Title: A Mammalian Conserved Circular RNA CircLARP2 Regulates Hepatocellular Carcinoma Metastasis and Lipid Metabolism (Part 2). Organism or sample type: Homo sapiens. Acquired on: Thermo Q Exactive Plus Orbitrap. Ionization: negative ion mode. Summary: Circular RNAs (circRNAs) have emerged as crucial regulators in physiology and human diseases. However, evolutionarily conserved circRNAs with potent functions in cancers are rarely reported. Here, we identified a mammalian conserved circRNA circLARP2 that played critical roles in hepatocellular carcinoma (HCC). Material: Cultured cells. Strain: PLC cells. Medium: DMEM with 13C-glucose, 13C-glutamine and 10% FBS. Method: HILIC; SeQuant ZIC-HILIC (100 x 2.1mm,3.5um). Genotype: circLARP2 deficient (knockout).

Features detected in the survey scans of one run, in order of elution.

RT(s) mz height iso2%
188 179.108 1.3e5 -
188 311.186 1.4e5 -
189 376.270 2.7e5 -
190 326.234 2.2e5 -
190 150.889 1.4e5 -
190 253.145 2.8e5 -
190 256.192 1.6e5 -
190 209.155 2.3e5 -
190 761.517 2.0e5 -
190 773.167 1.5e5 -
190 775.165 1.8e5 33
191 136.892 6.4e5 -
191 173.035 3.7e5 -
191 783.196 1.7e5 67
191 199.851 5.2e5 -
192 177.092 8.4e5 -
192 191.108 2.6e5 -
192 501.110 1.8e5 -
192 506.196 2.4e5 -
192 315.181 1.3e5 -
194 135.895 2.5e5 -
194 173.118 6.2e5 -
194 185.082 1.7e5 -
195 136.892 4.8e5 -
195 159.939 1.9e5 -
195 789.544 1.7e5 -
195 752.209 1.3e5 -
195 358.260 2.6e5 -
196 340.860 3.0e5 -
196 753.203 2.3e5 -
196 376.270 7.5e5 -
196 751.206 3.5e5 -
196 786.531 1.6e5 -
196 200.851 1.4e5 -
196 774.561 1.4e5 -
196 763.524 2.2e5 -
197 342.855 2.2e5 -
198 544.822 1.5e5 -
198 476.834 1.4e5 -
199 325.202 6.1e5 -
200 416.191 3.9e5 -
200 117.919 3.5e5 -
200 329.233 3.3e5 -
200 187.134 2.1e5 -
200 837.542 1.3e5 -
201 319.203 1.9e5 -
201 322.887 1.4e5 -
201 207.139 8.3e5 -
201 118.927 5.7e5 -
201 372.185 5.6e5 -
201 174.864 3.3e5 -
201 485.169 2.6e5 -
201 176.859 1.5e5 -
201 417.182 6.8e5 -
201 401.187 2.6e5 -
201 590.103 2.4e5 88
201 522.115 2.1e5 71
201 658.090 2.1e5 70
201 358.260 3.2e5 -
201 243.160 3.1e5 -
201 791.554 1.4e5 -
202 356.244 2.7e5 -
202 775.564 1.6e5 -
202 128.928 1.4e5 -
202 251.129 1.5e5 -
202 835.533 1.4e5 -
204 257.857 1.9e5 -
204 309.171 3.8e5 -
205 138.890 1.6e5 -
205 125.873 1.5e5 -
205 144.923 7.1e5 -
205 181.072 6.4e5 -
205 270.208 3.0e5 -
205 199.851 5.2e5 -
205 376.270 5.0e5 -
206 237.150 5.7e5 -
206 307.116 2.7e5 -
206 217.854 2.2e5 -
206 216.854 9.0e5 -
206 258.901 2.1e5 -
206 201.859 5.2e5 -
207 230.869 2.9e5 -
207 198.864 2.1e5 -
207 393.101 1.6e5 -
207 220.147 3.2e5 -
207 351.134 1.8e5 -
207 497.138 1.5e5 -
207 429.151 3.4e5 -
207 760.514 2.7e5 -
207 788.545 2.0e5 -
209 319.203 2.2e5 -
209 135.895 2.1e5 -
209 210.077 2.5e5 -
209 356.244 3.1e5 -
210 376.270 2.0e5 -
211 313.238 2.3e5 -
211 118.900 1.7e5 -
212 263.165 4.6e5 -
212 202.858 1.4e5 -
212 158.978 1.7e5 -
212 309.171 1.9e5 -
212 150.889 1.8e5 -
213 218.853 1.6e5 -
213 393.228 1.8e5 -
213 431.220 5.2e5 41
214 326.234 1.4e5 -
214 187.134 4.5e5 -
214 342.228 2.5e5 -
215 224.093 3.6e5 -
216 331.249 1.9e5 -
217 256.846 2.5e5 -
217 308.223 2.0e5 -
218 208.825 1.8e5 -
218 840.982 1.7e5 -
218 855.035 4.7e5 31
218 741.057 7.8e5 17
218 390.240 1.4e5 -
219 118.927 5.0e5 -
219 158.978 1.8e5 -
219 268.868 1.6e5 -
221 358.260 2.3e5 -
221 249.150 2.4e5 -
221 459.202 3.3e5 -
222 342.228 4.6e5 -
222 340.859 3.3e5 -
223 300.124 4.7e5 -
223 331.249 2.1e5 -
223 544.822 1.6e5 -
223 102.933 4.6e5 -
223 384.268 2.8e5 -
223 342.855 2.6e5 -
223 566.188 7.3e5 12
223 594.220 4.4e5 13
223 184.896 1.4e5 -
225 705.329 4.6e5 -
225 313.239 3.2e5 -
225 136.894 4.5e5 -
225 354.228 2.4e5 -
226 308.223 3.3e5 -
226 298.894 3.0e5 -
226 286.239 4.6e5 -
227 360.276 7.8e5 -
227 387.287 1.4e5 -
228 270.862 8.4e5 -
228 334.091 2.5e5 -
228 288.085 2.1e5 -
228 356.073 2.0e5 -
228 358.260 1.7e5 -
228 327.197 3.4e5 -
228 174.887 1.9e5 -
229 126.930 1.4e5 -
230 342.228 2.7e5 -
230 158.978 1.9e5 -
231 257.049 2.2e5 -
231 118.927 5.0e5 -
232 337.119 3.2e5 -
232 159.939 1.8e5 -
233 286.841 1.6e5 -
233 312.989 2.0e5 -
233 311.223 6.0e5 -
233 309.207 3.0e5 -
233 104.929 2.6e5 -
234 350.247 3.2e5 22
235 339.100 1.8e5 -
235 585.286 1.7e5 -
235 444.223 1.6e5 -
235 367.150 3.8e5 -
235 425.111 1.4e5 -
235 345.168 1.3e5 -
236 413.156 1.7e5 -
236 343.212 1.4e5 -
236 323.223 3.4e5 -
237 309.207 3.7e5 -
237 275.165 1.7e5 -
238 497.348 5.0e5 -
238 313.238 4.1e5 -
238 342.228 1.7e5 -
239 114.934 9.2e5 -
239 213.069 4.2e5 32
240 136.892 4.6e5 -
240 214.874 1.5e5 -
241 118.927 4.3e5 -
241 346.862 3.9e5 -
241 247.170 5.5e5 -
241 354.829 2.6e5 -
241 515.370 1.9e5 -
241 509.336 3.9e5 -
243 118.927 3.9e5 -
245 118.927 4.5e5 -
245 529.386 2.5e5 -
246 345.132 7.2e5 -
246 413.119 2.4e5 -
246 309.207 3.8e5 -
246 233.014 2.3e5 -
246 235.011 1.9e5 -
247 118.927 4.6e5 -
248 118.927 4.5e5 -
249 298.239 2.3e5 -
250 315.254 7.9e5 -
250 118.927 4.1e5 -
